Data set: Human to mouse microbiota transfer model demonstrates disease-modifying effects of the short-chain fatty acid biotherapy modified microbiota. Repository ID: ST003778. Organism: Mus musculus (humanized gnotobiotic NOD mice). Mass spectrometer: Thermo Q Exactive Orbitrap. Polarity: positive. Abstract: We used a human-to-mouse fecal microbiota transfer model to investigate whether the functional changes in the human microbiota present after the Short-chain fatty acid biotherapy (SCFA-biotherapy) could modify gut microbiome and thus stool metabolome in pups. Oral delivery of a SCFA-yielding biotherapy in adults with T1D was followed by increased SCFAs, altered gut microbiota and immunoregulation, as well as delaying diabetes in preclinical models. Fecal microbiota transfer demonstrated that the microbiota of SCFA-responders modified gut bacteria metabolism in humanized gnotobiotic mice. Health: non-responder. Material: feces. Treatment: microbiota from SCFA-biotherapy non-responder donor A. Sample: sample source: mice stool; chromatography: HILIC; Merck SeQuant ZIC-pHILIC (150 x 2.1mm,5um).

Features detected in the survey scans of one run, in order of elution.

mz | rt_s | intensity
141.114 | 167 | 1.3e6
121.065 | 174 | 1.3e6
884.545 | 184 | 1.1e6
740.517 | 185 | 1.2e6
592.496 | 188 | 2.2e6
594.512 | 188 | 1.7e6
611.506 | 189 | 1.0e6
573.452 | 190 | 1.0e6
577.483 | 191 | 1.8e6
663.454 | 192 | 3.2e6
610.506 | 192 | 2.8e6
536.167 | 192 | 2.7e6
632.529 | 192 | 1.2e6
575.468 | 192 | 1.2e6
634.542 | 193 | 3.9e6
628.516 | 193 | 1.3e6
612.522 | 193 | 3.2e6
636.557 | 193 | 2.4e6
595.492 | 193 | 1.9e6
739.501 | 193 | 1.6e6
585.474 | 193 | 1.2e6
608.467 | 194 | 3.0e6
391.285 | 195 | 2.0e6
602.501 | 196 | 1.8e6
624.487 | 196 | 1.5e6
586.509 | 196 | 1.2e6
626.500 | 197 | 1.5e6
425.378 | 197 | 1.2e6
758.571 | 198 | 1.6e6
497.324 | 198 | 1.3e6
379.239 | 198 | 1.2e6
760.584 | 198 | 1.1e6
593.278 | 198 | 1.0e6
806.570 | 198 | 1.0e6
413.378 | 199 | 3.1e6
411.363 | 199 | 2.4e6
480.406 | 199 | 1.6e6
536.276 | 199 | 1.4e6
460.347 | 199 | 1.4e6
447.382 | 199 | 1.2e6
399.363 | 199 | 1.1e6
493.294 | 199 | 1.1e6
463.379 | 200 | 5.0e6
338.342 | 200 | 2.2e6
383.332 | 200 | 1.7e6
452.374 | 200 | 1.5e6
165.091 | 200 | 1.3e6
460.416 | 200 | 1.2e6
346.277 | 200 | 1.1e6
487.306 | 200 | 1.1e6
476.410 | 200 | 1.0e6
398.327 | 200 | 9.9e5
364.285 | 201 | 1.0e6
427.358 | 202 | 4.6e6
466.390 | 202 | 3.1e6
535.271 | 202 | 3.0e6
423.329 | 202 | 1.8e6
441.338 | 202 | 1.7e6
415.358 | 202 | 1.6e6
782.571 | 202 | 1.6e6
958.648 | 202 | 1.3e6
642.495 | 202 | 1.1e6
495.309 | 203 | 4.3e6
362.270 | 203 | 4.1e6
479.374 | 203 | 3.0e6
403.285 | 203 | 2.8e6
385.348 | 203 | 2.5e6
431.353 | 203 | 2.1e6
467.277 | 203 | 1.3e6
425.343 | 203 | 1.2e6
358.302 | 203 | 1.1e6
365.269 | 203 | 1.0e6
409.332 | 203 | 1.0e6
459.348 | 203 | 2.3e6
443.353 | 203 | 2.0e6
401.342 | 203 | 1.8e6
151.076 | 203 | 1.2e6
417.337 | 204 | 1.1e6
784.586 | 204 | 1.1e6
422.329 | 205 | 3.1e6
469.294 | 205 | 2.4e6
461.364 | 205 | 2.3e6
511.304 | 205 | 2.2e6
732.560 | 205 | 1.9e6
413.343 | 205 | 1.4e6
427.322 | 205 | 1.2e6
783.575 | 205 | 1.2e6
411.327 | 205 | 1.1e6
467.393 | 205 | 1.1e6
327.233 | 206 | 5.2e6
357.301 | 206 | 4.4e6
396.312 | 206 | 2.7e6
199.170 | 206 | 2.4e6
419.243 | 206 | 2.0e6
733.575 | 207 | 2.5e6
379.285 | 207 | 1.6e6
181.159 | 207 | 1.3e6
480.375 | 207 | 1.2e6
301.275 | 207 | 1.2e6
429.339 | 207 | 1.1e6
278.220 | 208 | 5.1e6
485.288 | 208 | 3.0e6
695.307 | 208 | 2.6e6
455.279 | 208 | 2.6e6
573.402 | 208 | 2.2e6
345.243 | 208 | 1.8e6
335.258 | 208 | 1.8e6
343.228 | 208 | 1.6e6
551.267 | 208 | 1.5e6
401.269 | 208 | 1.5e6
392.283 | 208 | 1.0e6
537.287 | 209 | 4.5e6
265.254 | 209 | 1.9e6
339.290 | 209 | 1.8e6
567.320 | 209 | 1.6e6
522.261 | 209 | 1.4e6
375.252 | 209 | 1.4e6
439.322 | 209 | 1.1e6
476.341 | 209 | 1.0e6
437.307 | 209 | 1.0e6
421.316 | 210 | 4.5e6
284.296 | 210 | 4.1e6
245.227 | 210 | 4.0e6
271.228 | 210 | 3.2e6
264.241 | 210 | 2.9e6
386.291 | 210 | 2.8e6
298.273 | 210 | 2.2e6
436.307 | 210 | 1.9e6
321.243 | 210 | 1.7e6
681.483 | 210 | 1.5e6
559.388 | 210 | 1.3e6
179.144 | 210 | 1.2e6
441.302 | 210 | 1.2e6
95.086 | 210 | 1.2e6
455.316 | 210 | 1.0e6
311.222 | 211 | 4.1e6
946.529 | 211 | 3.0e6
471.273 | 211 | 2.5e6
288.254 | 211 | 2.0e6
329.250 | 211 | 1.8e6
579.319 | 211 | 1.6e6
477.358 | 211 | 1.3e6
570.339 | 211 | 1.0e6
371.279 | 212 | 3.3e6
319.226 | 212 | 2.3e6
326.306 | 212 | 2.3e6
526.313 | 212 | 2.1e6
301.217 | 212 | 1.5e6
524.277 | 212 | 1.5e6
259.206 | 212 | 1.4e6
395.297 | 212 | 1.1e6
493.353 | 212 | 1.1e6
495.369 | 212 | 1.1e6
849.478 | 212 | 1.0e6
614.309 | 212 | 1.5e6
313.257 | 212 | 1.4e6
405.303 | 212 | 1.3e6
660.505 | 212 | 1.0e6
462.364 | 213 | 1.3e6
237.185 | 213 | 1.3e6
111.117 | 213 | 1.2e6
574.404 | 213 | 1.1e6
561.367 | 213 | 1.1e6
121.101 | 213 | 1.0e6
460.245 | 214 | 2.6e6
598.333 | 214 | 2.3e6
325.238 | 214 | 1.7e6
269.212 | 214 | 1.4e6
118.065 | 214 | 1.1e6
542.407 | 214 | 1.0e6
478.357 | 214 | 1.0e6
363.253 | 214 | 1.0e6
369.264 | 215 | 4.1e6
328.250 | 215 | 3.8e6
525.309 | 215 | 2.1e6
602.310 | 215 | 1.0e6
119.086 | 215 | 1.0e6
352.257 | 216 | 2.9e6
433.241 | 216 | 2.0e6
380.281 | 216 | 1.4e6
431.314 | 216 | 1.1e6
296.258 | 217 | 3.2e6
325.294 | 217 | 1.7e6
394.261 | 217 | 1.4e6
585.332 | 217 | 1.2e6
337.237 | 218 | 3.4e6
543.282 | 218 | 2.7e6
599.343 | 218 | 1.5e6
396.275 | 218 | 1.4e6
696.311 | 218 | 1.4e6
447.348 | 218 | 1.4e6
615.341 | 218 | 1.3e6
317.211 | 218 | 1.2e6
582.310 | 218 | 1.1e6
547.350 | 219 | 2.9e6
275.201 | 219 | 2.6e6
376.260 | 219 | 2.5e6
510.271 | 219 | 2.1e6
494.352 | 219 | 1.3e6
312.226 | 219 | 1.2e6
149.133 | 219 | 1.2e6
512.361 | 219 | 1.1e6
251.201 | 219 | 1.1e6
133.101 | 219 | 1.0e6
514.292 | 220 | 2.6e6
279.160 | 220 | 2.5e6
389.309 | 220 | 2.3e6
569.335 | 220 | 2.2e6
109.101 | 220 | 2.0e6
305.250 | 220 | 1.8e6
367.248 | 220 | 1.8e6
475.342 | 220 | 1.4e6
694.543 | 220 | 1.4e6
223.170 | 220 | 1.3e6
527.286 | 220 | 1.2e6
159.138 | 220 | 1.1e6
402.286 | 220 | 1.0e6
269.175 | 221 | 2.1e6
123.117 | 221 | 2.1e6
173.118 | 221 | 1.8e6
473.327 | 221 | 1.4e6
259.191 | 221 | 1.3e6
295.191 | 221 | 1.2e6
397.313 | 221 | 1.1e6
558.302 | 221 | 1.0e6
261.222 | 222 | 5.2e6
488.242 | 222 | 1.6e6
540.391 | 222 | 1.1e6
347.261 | 222 | 1.1e6
309.279 | 222 | 1.0e6
567.281 | 222 | 9.9e5
394.293 | 222 | 4.7e6
415.212 | 222 | 2.7e6
155.107 | 222 | 1.9e6
223.097 | 222 | 1.4e6
95.086 | 222 | 1.2e6
563.313 | 222 | 1.2e6
86.094 | 222 | 1.1e6
404.302 | 223 | 3.4e6
702.408 | 223 | 3.3e6
555.282 | 223 | 2.1e6
680.518 | 223 | 1.9e6
584.324 | 223 | 1.6e6
476.240 | 223 | 1.6e6
351.231 | 223 | 1.4e6
548.354 | 223 | 1.3e6
165.128 | 223 | 1.1e6
317.269 | 224 | 4.0e6
149.024 | 224 | 2.0e6
344.243 | 224 | 1.4e6
501.307 | 224 | 1.4e6
159.066 | 224 | 1.3e6
307.191 | 224 | 1.1e6
461.328 | 224 | 1.0e6
392.254 | 225 | 1.0e6
557.297 | 226 | 2.6e6
502.354 | 226 | 1.6e6
334.296 | 226 | 1.6e6
517.302 | 226 | 1.4e6
177.055 | 226 | 1.4e6
294.243 | 226 | 1.1e6
390.321 | 226 | 1.1e6
530.287 | 226 | 1.0e6
696.542 | 226 | 1.0e6
287.222 | 227 | 2.8e6
633.352 | 227 | 2.2e6
550.342 | 227 | 2.0e6
308.223 | 227 | 1.4e6
319.191 | 228 | 1.4e6
498.283 | 228 | 1.3e6
243.211 | 228 | 1.2e6
548.295 | 228 | 1.1e6
326.233 | 229 | 3.7e6
462.260 | 229 | 3.6e6
323.259 | 229 | 1.8e6
158.154 | 230 | 2.7e6
464.314 | 230 | 1.6e6
647.510 | 230 | 1.5e6
349.238 | 230 | 1.1e6
283.227 | 230 | 1.0e6
541.266 | 231 | 2.9e6
286.275 | 231 | 1.5e6
489.309 | 231 | 4.7e6
484.268 | 231 | 2.3e6
443.320 | 231 | 1.6e6
316.321 | 232 | 1.6e6
429.306 | 232 | 1.4e6
526.377 | 232 | 1.0e6
514.374 | 233 | 1.4e6
300.290 | 234 | 2.5e6
587.307 | 234 | 1.8e6
358.271 | 234 | 1.7e6
325.274 | 234 | 1.7e6
322.275 | 235 | 1.0e6
228.196 | 236 | 2.8e6
378.238 | 236 | 2.2e6
303.232 | 236 | 2.1e6
307.264 | 236 | 1.7e6
133.086 | 236 | 1.5e6
504.369 | 236 | 1.5e6
145.123 | 236 | 1.3e6
525.272 | 237 | 2.3e6
523.360 | 237 | 1.9e6
562.298 | 237 | 1.4e6
487.342 | 237 | 1.3e6
459.313 | 237 | 1.2e6
651.295 | 237 | 1.1e6
466.325 | 237 | 1.1e6
151.097 | 238 | 3.9e6
568.342 | 238 | 1.5e6
287.198 | 238 | 1.2e6
341.211 | 238 | 1.2e6
363.195 | 239 | 1.8e6
406.234 | 239 | 1.2e6
561.292 | 240 | 2.9e6
339.254 | 240 | 2.5e6
480.311 | 240 | 2.7e6
534.299 | 240 | 2.5e6
438.299 | 240 | 2.1e6
392.219 | 241 | 3.1e6
521.342 | 241 | 2.1e6
584.323 | 241 | 1.4e6
268.228 | 241 | 1.2e6
331.248 | 241 | 1.1e6
277.182 | 241 | 9.9e5
163.133 | 242 | 2.9e6
253.217 | 242 | 2.3e6
289.238 | 242 | 2.0e6
353.232 | 242 | 1.8e6
424.281 | 242 | 1.5e6
288.290 | 243 | 4.6e6
344.258 | 243 | 2.9e6
455.351 | 243 | 2.1e6
412.270 | 243 | 2.1e6
217.108 | 243 | 1.9e6
213.149 | 243 | 1.6e6
480.346 | 243 | 1.6e6
399.327 | 243 | 1.2e6
395.297 | 243 | 1.1e6
388.271 | 243 | 1.1e6
408.213 | 244 | 1.8e6
304.285 | 244 | 1.7e6
510.354 | 244 | 1.3e6
503.287 | 245 | 2.3e6
352.224 | 245 | 1.5e6
337.214 | 245 | 1.1e6
229.144 | 246 | 5.1e6
525.377 | 246 | 2.6e6
478.293 | 246 | 2.3e6
478.256 | 246 | 2.3e6
374.230 | 246 | 2.0e6
883.413 | 246 | 1.4e6
415.291 | 246 | 1.3e6
264.181 | 247 | 1.4e6
414.260 | 247 | 1.2e6
195.139 | 248 | 1.7e6
573.294 | 248 | 1.4e6
423.362 | 249 | 2.7e6
427.266 | 250 | 1.4e6
422.311 | 250 | 4.7e6
256.264 | 250 | 4.3e6
492.235 | 250 | 3.0e6
555.313 | 250 | 1.6e6
335.222 | 250 | 1.4e6
600.324 | 250 | 1.3e6
482.361 | 250 | 1.3e6
485.327 | 250 | 1.0e6
471.347 | 251 | 2.0e6
459.383 | 251 | 1.9e6
476.273 | 251 | 1.0e6
651.361 | 252 | 3.3e6
452.277 | 252 | 1.5e6
378.203 | 252 | 1.1e6
464.241 | 252 | 1.1e6
411.326 | 252 | 9.9e5
244.191 | 253 | 1.6e6
625.451 | 253 | 1.4e6
361.238 | 253 | 1.4e6
226.181 | 253 | 1.2e6
503.337 | 253 | 1.1e6
599.373 | 254 | 1.6e6
498.346 | 254 | 1.4e6
346.259 | 255 | 3.1e6
475.301 | 255 | 1.0e6
179.144 | 255 | 1.0e6
519.282 | 256 | 1.5e6
441.202 | 257 | 2.5e6
476.307 | 257 | 1.6e6
355.248 | 257 | 1.4e6
448.292 | 257 | 1.2e6
376.224 | 258 | 2.0e6
407.205 | 258 | 1.4e6
456.299 | 258 | 1.2e6
349.179 | 258 | 1.1e6
377.172 | 259 | 1.1e6
377.233 | 259 | 1.9e6
457.368 | 260 | 3.5e6
330.240 | 260 | 2.9e6
408.239 | 260 | 1.2e6
432.282 | 260 | 1.1e6
